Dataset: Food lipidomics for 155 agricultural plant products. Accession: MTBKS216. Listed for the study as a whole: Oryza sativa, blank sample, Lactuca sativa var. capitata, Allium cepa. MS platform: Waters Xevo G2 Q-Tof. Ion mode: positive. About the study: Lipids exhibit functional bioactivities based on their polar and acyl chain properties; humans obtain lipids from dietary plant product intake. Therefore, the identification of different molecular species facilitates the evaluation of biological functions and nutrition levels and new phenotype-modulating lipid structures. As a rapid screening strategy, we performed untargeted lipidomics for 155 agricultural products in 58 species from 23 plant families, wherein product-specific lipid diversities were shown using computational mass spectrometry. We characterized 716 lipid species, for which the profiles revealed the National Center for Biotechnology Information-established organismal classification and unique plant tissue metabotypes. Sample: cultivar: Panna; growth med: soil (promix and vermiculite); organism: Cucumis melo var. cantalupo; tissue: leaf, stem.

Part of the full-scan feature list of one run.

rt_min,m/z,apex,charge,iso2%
7.22,981.601,4.7e2,-,-
7.22,1466.008,4.3e2,-,-
7.22,917.736,3.9e2,-,-
7.23,893.538,1.1e3,-,-
7.23,626.598,4.9e2,-,-
7.23,139.123,4.6e2,-,-
7.23,565.556,4.4e2,-,-
7.23,970.767,4.3e2,-,-
7.23,785.585,3.9e2,-,-
7.24,580.568,1.4e3,-,-
7.24,756.554,1.1e3,-,-
7.24,898.723,1.1e3,1,-
7.24,714.508,9.8e2,-,-
7.24,748.679,8.9e2,-,-
7.24,920.740,6.9e2,-,-
7.24,905.762,4.3e2,-,-
7.24,534.531,3.8e2,-,-
7.24,691.499,3.5e2,-,-
7.25,596.482,8.3e2,-,-
7.25,149.026,7.7e2,-,-
7.25,199.169,6.0e2,-,-
7.25,114.093,5.8e2,-,-
7.25,1416.983,5.2e2,-,-
7.25,626.581,4.7e2,-,-
7.25,902.018,4.6e2,-,-
7.25,915.535,4.3e2,-,-
7.25,158.155,3.5e2,-,-
7.25,726.686,3.5e2,-,-
7.26,699.668,7.0e2,-,-
7.27,167.037,5.1e2,-,-
7.27,663.621,4.2e2,-,-
7.28,986.288,1.6e3,-,-
7.28,863.617,5.9e2,-,-
7.28,716.515,4.6e2,-,-
7.31,653.408,1.5e3,-,-
7.31,651.410,1.4e3,-,-
7.31,840.705,1.4e3,1,26
7.31,758.573,1.0e3,-,-
7.31,756.535,8.3e2,-,-
7.31,1026.301,5.8e2,-,-
7.31,881.735,3.5e2,-,-
7.31,982.805,3.4e2,-,-
7.33,689.492,6.9e2,-,-
7.33,543.501,6.4e2,-,-
7.33,841.698,6.0e2,-,-
7.33,916.532,3.6e2,-,-
7.34,155.122,4.7e2,-,-
7.35,409.395,8.4e2,-,-
7.35,151.120,6.0e2,-,-
7.35,1467.008,5.1e2,-,-
7.35,759.569,4.7e2,-,-
7.35,890.550,3.9e2,-,-
7.35,806.737,3.5e2,-,-
7.35,1444.015,3.3e2,-,-
7.36,916.032,3.6e2,-,-
7.36,780.559,8.6e2,-,-
7.36,778.541,7.2e2,-,-
7.36,747.606,4.8e2,1,-
7.36,716.525,4.0e2,-,-
7.37,540.466,1.3e3,1,-
7.37,542.482,1.2e3,-,-
7.37,782.569,7.5e2,-,-
7.37,129.103,5.7e2,-,-
7.37,714.500,5.4e2,-,-
7.37,693.460,3.6e2,-,-
7.37,622.621,6.9e2,-,-
7.37,170.155,4.3e2,-,-
7.37,890.739,3.7e2,-,-
7.37,608.604,3.5e2,-,-
7.37,654.407,3.5e2,-,-
7.37,938.777,3.5e2,-,-
7.38,893.533,1.5e3,-,-
7.38,392.289,6.8e2,-,-
7.38,427.376,6.1e2,-,-
7.38,695.466,4.0e2,-,-
7.38,466.506,4.1e2,-,-
7.38,142.121,3.5e2,-,-
7.39,1466.003,1.0e3,-,-
7.39,1468.996,3.6e2,-,-
7.40,670.603,5.3e2,-,-
7.40,914.767,4.2e2,-,-
7.40,429.379,3.9e2,-,-
7.40,301.219,3.5e2,-,-
7.41,920.312,1.0e3,-,-
7.41,649.388,4.9e2,-,-
7.41,740.694,3.8e2,-,-
7.41,715.515,3.7e2,-,-
7.42,921.313,1.1e3,-,-
7.42,784.578,6.3e2,-,-
7.44,923.314,6.3e2,-,-
7.44,813.658,4.7e2,-,-
7.45,183.151,7.5e2,-,-
7.45,892.512,4.3e2,-,-
7.47,874.606,1.2e3,-,-
7.47,893.602,1.2e3,-,-
7.47,948.777,1.1e3,-,-
7.47,896.765,1.1e3,-,-
7.47,1022.843,9.3e2,1,100
7.50,749.694,9.5e2,-,-
7.50,151.125,5.5e2,-,-
7.50,199.167,4.4e2,-,-
7.50,671.468,3.6e2,-,-
7.52,142.123,4.1e2,-,-
7.52,895.550,3.8e2,-,-
7.52,746.593,3.3e2,-,-
7.55,916.797,1.2e3,1,-
7.55,543.490,7.7e2,-,-
7.55,689.479,7.0e2,-,-
7.55,759.574,6.5e2,-,-
7.55,1010.869,6.0e2,-,-
7.55,713.485,5.4e2,-,-
7.55,597.488,5.3e2,-,-
7.55,596.481,5.2e2,-,-
7.55,896.544,4.7e2,-,-
7.55,279.154,4.3e2,-,-
7.55,846.765,3.8e2,-,-
7.55,781.551,3.7e2,-,-
7.57,782.648,1.4e3,1,-
7.57,880.731,1.2e3,-,-
7.57,409.389,9.6e2,-,-
7.57,918.772,8.8e2,-,-
7.57,782.571,5.2e2,-,-
7.58,766.698,1.7e3,1,-
7.58,690.511,1.5e3,1,-
7.58,391.337,9.0e2,-,-
7.58,128.108,8.8e2,-,-
7.58,795.504,6.2e2,-,-
7.58,745.594,5.3e2,-,-
7.58,919.753,5.3e2,-,-
7.58,891.044,5.1e2,1,-
7.58,114.091,4.8e2,-,-
7.58,392.288,4.6e2,-,-
7.58,155.114,4.2e2,-,-
7.60,338.345,9.2e2,-,-
7.60,765.622,6.3e2,-,-
7.60,410.386,4.9e2,-,-
7.61,688.490,1.7e3,1,-
7.61,147.931,1.5e3,-,-
7.61,554.434,1.5e3,-,-
7.61,706.645,1.2e3,-,-
7.61,893.542,1.2e3,-,-
7.61,764.644,1.1e3,-,-
7.61,881.724,3.8e2,-,-
7.61,695.454,3.7e2,-,-
7.61,167.033,3.5e2,-,-
7.61,137.107,3.4e2,-,-
7.62,764.630,1.5e3,-,-
7.62,1009.839,1.3e3,-,-
7.62,427.383,1.0e3,-,-
7.62,630.585,6.9e2,-,-
7.62,413.324,6.6e2,-,-
7.62,759.563,5.3e2,-,-
7.62,392.343,4.3e2,-,-
7.62,573.482,4.0e2,-,-
7.62,693.457,3.9e2,-,-
7.64,1179.785,1.5e3,1,-
7.64,203.181,1.5e3,-,-
7.64,177.165,1.4e3,-,-
7.64,188.959,1.4e3,-,-
7.64,445.381,1.3e3,-,-
7.64,597.433,1.2e3,1,-
7.64,147.934,1.2e3,-,-
7.64,551.425,8.7e2,1,-
7.64,873.576,7.5e2,-,-
7.64,778.518,7.4e2,-,-
7.64,269.229,5.8e2,-,-
7.64,908.506,5.4e2,-,-
7.64,768.650,4.2e2,-,-
7.64,748.613,3.5e2,-,-
7.65,726.702,1.7e3,-,-
7.65,756.553,1.4e3,1,-
7.65,190.959,1.4e3,-,-
7.65,754.694,1.2e3,1,-
7.65,391.334,1.0e3,-,-
7.65,778.550,6.2e2,-,-
7.65,643.432,6.2e2,-,-
7.65,726.672,5.6e2,-,-
7.65,691.496,4.3e2,-,-
7.65,715.506,4.1e2,-,-
7.67,149.932,1.6e3,-,-
7.67,792.705,1.1e3,-,-
7.67,409.381,9.3e2,-,-
7.67,882.756,7.0e2,-,-
7.67,335.270,3.9e2,-,-
7.69,1100.326,1.2e3,-,-
7.69,792.697,1.1e3,-,-
7.69,872.743,8.0e2,1,-
7.69,998.838,5.9e2,-,-
7.69,151.121,4.7e2,-,-
7.73,1010.836,1.5e3,-,-
7.73,894.548,1.1e3,-,-
7.73,765.637,8.7e2,-,-
7.73,427.371,5.9e2,-,-
7.73,952.790,3.4e2,-,-
7.76,1024.854,8.0e2,-,-
7.76,952.755,3.7e2,-,-
7.79,747.615,8.1e2,-,-
7.79,873.594,6.5e2,-,-
7.79,1052.853,3.9e2,-,-
7.80,818.730,1.2e3,-,-
7.80,780.554,1.0e3,-,-
7.80,128.107,7.0e2,-,-
7.80,114.090,6.4e2,-,-
7.80,716.526,4.6e2,-,-
7.80,1213.978,3.7e2,-,-
7.80,207.156,3.5e2,-,-
7.82,690.511,9.8e2,-,-
7.82,155.117,5.7e2,-,-
7.82,784.581,5.4e2,-,-
7.84,921.805,6.8e2,-,-
7.84,341.313,5.1e2,-,-
7.84,1053.867,3.8e2,-,-
7.87,177.163,9.3e2,-,-
7.87,806.734,7.0e2,-,-
7.87,163.148,5.7e2,-,-
7.87,837.709,4.9e2,-,-
7.91,882.772,1.2e3,-,-
7.91,169.127,1.1e3,-,-
7.91,712.495,1.1e3,-,-
7.91,714.508,1.1e3,-,-
7.91,708.677,6.1e2,-,-
7.91,711.477,4.7e2,-,-
7.91,822.724,4.5e2,-,-
7.91,779.545,3.8e2,-,-
7.91,393.283,3.5e2,-,-
7.91,597.487,3.5e2,-,-
7.93,1036.882,1.2e3,1,45
7.93,695.464,7.0e2,-,-
7.96,941.811,1.4e3,-,-
7.96,139.121,6.8e2,-,-
7.96,950.814,5.1e2,-,-
7.98,944.833,9.3e2,-,-
7.98,927.793,4.7e2,-,-
8.01,902.739,1.7e3,-,-
8.01,832.742,1.2e3,-,-
8.01,900.805,1.1e3,-,-
8.03,910.792,1.5e3,-,-
8.03,1012.856,1.4e3,1,-
8.03,1027.859,6.1e2,-,-
8.03,959.827,5.6e2,-,-
8.03,896.650,4.4e2,-,-
8.03,151.124,3.9e2,-,-
8.06,755.742,1.1e3,-,-
8.06,183.150,6.7e2,-,-
8.08,1135.305,7.4e2,-,-
8.08,700.654,7.1e2,-,-
8.08,858.757,6.5e2,-,-
8.08,1175.352,3.9e2,-,-
8.08,713.493,3.7e2,-,-
8.08,1156.351,3.3e2,-,-
8.10,852.794,9.9e2,-,-
8.10,756.726,3.4e2,-,-
8.11,792.543,8.2e2,-,-
8.11,1026.871,4.1e2,-,-
8.11,965.853,4.0e2,-,-
8.11,114.093,3.8e2,-,-
8.11,301.219,3.8e2,-,-
8.13,781.545,5.0e2,-,-
8.13,716.519,4.9e2,-,-
8.13,784.738,3.8e2,-,-
8.13,780.570,1.3e3,-,-
8.13,821.737,8.6e2,-,-
8.13,783.754,7.8e2,-,-
8.13,873.581,7.6e2,-,-
8.13,1241.001,7.6e2,-,-
8.13,796.772,7.2e2,-,-
8.13,757.566,5.6e2,-,-
8.13,759.559,5.2e2,-,-
8.14,824.762,5.8e2,-,-
8.14,691.512,5.1e2,-,-
8.14,892.532,4.4e2,-,-
8.15,1068.356,1.1e3,-,-
8.15,712.481,7.2e2,-,-
8.15,129.102,6.2e2,-,-
8.15,926.777,4.7e2,-,-
8.15,156.137,4.1e2,-,-
8.15,177.166,3.9e2,-,-
8.15,850.798,3.5e2,-,-
8.16,894.542,7.6e2,-,-
8.16,798.740,5.6e2,-,-
8.16,665.633,4.4e2,-,-
8.16,710.480,1.3e3,-,-
8.16,783.731,7.8e2,-,-
8.16,1240.981,4.5e2,-,-
8.16,963.831,4.1e2,-,-
8.17,1069.344,6.9e2,1,-
8.17,746.674,6.6e2,-,-
8.17,862.775,6.0e2,-,-
8.17,885.806,6.0e2,-,-
8.17,695.462,4.9e2,-,-
8.17,724.692,9.6e2,-,-
8.17,410.384,9.5e2,-,-
8.17,690.504,9.2e2,-,-
8.17,183.147,8.3e2,-,-
8.17,950.841,7.9e2,-,-
8.17,820.760,7.0e2,-,-
8.17,967.848,5.7e2,-,-
8.17,834.730,5.4e2,-,-
8.17,823.760,5.2e2,-,-
8.17,198.161,3.6e2,-,-
8.17,925.831,3.3e2,-,-
8.18,147.932,1.0e3,-,-
8.18,771.512,1.0e3,-,-
8.18,151.126,4.5e2,-,-
8.18,1064.932,4.0e2,-,-
8.18,199.172,3.6e2,-,-
8.18,1022.903,1.7e3,1,25
8.18,774.525,6.2e2,1,-
8.18,688.596,4.1e2,-,-
8.19,708.679,1.2e3,1,46
8.19,795.733,5.4e2,-,-
8.19,895.549,4.9e2,-,-
8.19,771.535,4.8e2,-,-
8.19,910.806,4.5e2,-,-
8.19,338.339,3.8e2,-,-
8.19,757.554,3.4e2,-,-
8.19,684.670,9.5e2,-,-
8.19,890.053,4.8e2,2,-
8.19,861.769,4.4e2,-,-
8.19,903.785,4.3e2,-,-
8.19,892.544,3.9e2,-,-
8.19,964.866,3.6e2,-,-
8.20,1022.890,1.8e3,-,-
8.20,758.571,1.0e3,-,-
8.20,873.561,4.2e2,-,-
8.22,962.838,9.5e2,-,-
8.22,427.375,9.0e2,-,-
8.22,876.798,6.8e2,-,-
8.22,928.838,6.1e2,-,-
8.22,167.036,4.6e2,-,-
8.23,966.830,1.6e3,-,-
8.23,851.719,1.3e3,-,-
8.23,892.522,5.9e2,-,-
8.23,142.124,4.8e2,-,-
8.23,156.137,4.1e2,-,-
8.23,850.760,3.9e2,-,-
8.25,886.790,9.9e2,-,-
8.25,825.752,7.3e2,-,-
8.25,946.799,5.5e2,-,-
8.25,989.887,4.9e2,-,-
8.25,836.758,4.6e2,-,-
8.25,125.110,3.8e2,-,-
8.26,207.161,6.6e2,-,-
8.26,1002.875,6.6e2,-,-
8.26,711.492,4.4e2,-,-
8.26,717.448,4.1e2,-,-
8.26,114.094,4.0e2,-,-
8.28,988.859,1.8e3,1,30
8.28,886.781,1.3e3,-,-
8.28,893.698,1.0e3,1,-
8.28,893.544,9.7e2,-,-
8.28,928.803,8.4e2,1,-
8.28,926.804,6.4e2,-,-
8.28,689.491,6.3e2,-,-
8.28,1003.891,4.6e2,-,-
8.28,693.458,4.0e2,-,-
8.28,974.844,3.6e2,-,-
8.28,685.657,3.4e2,-,-
8.30,834.756,1.3e3,-,-
8.30,757.541,6.1e2,-,-
8.30,137.108,4.2e2,-,-
8.31,968.835,9.1e2,-,-
8.31,712.498,8.6e2,-,-
8.31,919.721,6.1e2,-,-
8.31,970.838,4.1e2,-,-
8.31,972.827,3.5e2,-,-
8.33,927.823,1.1e3,-,-
8.33,954.834,6.7e2,-,-
8.33,766.663,6.0e2,-,-
8.33,790.776,5.7e2,-,-
8.33,824.784,4.5e2,-,-
8.33,837.778,4.2e2,-,-
8.34,912.805,1.3e3,-,-
8.34,838.782,9.8e2,1,-
8.34,301.222,4.6e2,-,-
8.34,892.531,3.9e2,-,-
8.35,128.108,1.0e3,-,-
8.35,969.834,6.7e2,-,-
8.35,673.637,5.4e2,-,-
8.35,1028.886,4.9e2,-,-
8.35,207.158,4.1e2,-,-
8.35,450.366,3.4e2,-,-
8.36,927.846,7.6e2,-,-
8.36,860.777,6.0e2,-,-
8.36,898.667,6.0e2,-,-
8.37,1014.866,1.2e3,1,-
8.37,757.563,4.8e2,-,-
8.37,780.548,4.3e2,-,-
8.37,992.844,4.0e2,-,-
8.38,672.626,1.4e3,-,-
8.38,1064.909,5.0e2,-,-
8.38,986.845,3.8e2,-,-
8.39,903.744,1.4e3,-,-
8.39,968.824,7.3e2,-,-
8.40,688.603,1.1e3,-,-
8.40,860.761,8.4e2,-,-
8.40,155.120,5.0e2,-,-
8.41,824.765,8.8e2,-,-
8.41,710.468,7.6e2,-,-
8.41,966.844,7.2e2,-,-
